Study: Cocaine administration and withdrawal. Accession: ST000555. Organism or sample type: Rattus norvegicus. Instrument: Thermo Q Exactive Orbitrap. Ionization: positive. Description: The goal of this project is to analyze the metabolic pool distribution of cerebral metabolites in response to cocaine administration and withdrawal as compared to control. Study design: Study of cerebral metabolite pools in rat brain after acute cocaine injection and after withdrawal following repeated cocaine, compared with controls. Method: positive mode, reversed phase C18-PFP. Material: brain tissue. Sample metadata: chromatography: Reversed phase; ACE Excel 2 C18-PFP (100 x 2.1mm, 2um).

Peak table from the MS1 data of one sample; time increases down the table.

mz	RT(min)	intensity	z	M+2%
234.0	5.05	1.7e5	-	-
306.2	5.06	6.5e6	1	2
289.1	5.06	1.1e6	1	-
311.3	5.06	3.9e5	1	-
288.3	5.07	2.2e5	-	-
334.0	5.07	1.6e5	-	-
262.0	5.09	6.3e5	1	5
245.1	5.09	3.5e5	-	-
400.4	5.09	2.6e5	1	-
540.2	5.10	3.2e5	1	9
341.9	5.10	2.2e5	1	-
426.4	5.10	1.9e5	1	-
277.9	5.11	5.0e5	1	-
246.1	5.12	7.3e5	1	-
229.2	5.12	3.9e5	1	-
283.2	5.12	2.4e5	-	-
228.4	5.12	1.6e5	-	-
260.1	5.13	4.0e5	1	-
354.2	5.14	4.3e5	1	7
359.3	5.14	1.6e5	-	-
324.4	5.15	3.2e6	1	3
647.1	5.15	2.9e5	1	10
346.3	5.15	2.1e5	-	-
332.0	5.17	9.8e5	1	-
337.3	5.17	3.9e5	1	9
235.3	5.17	1.9e5	-	-
426.2	5.18	3.5e5	1	-
284.1	5.22	1.7e5	1	-
378.2	5.24	1.5e7	1	3
361.0	5.24	3.9e6	1	3
383.4	5.24	1.4e6	1	4
329.8	5.24	4.4e5	1	-
313.0	5.24	2.9e5	-	-
334.1	5.26	7.4e5	1	-
279.1	5.26	4.0e5	1	12
339.3	5.26	2.8e5	-	-
272.0	5.26	1.6e5	-	-
290.1	5.31	2.4e5	1	-
206.2	5.32	1.9e5	-	-
252.2	5.33	1.8e5	1	-
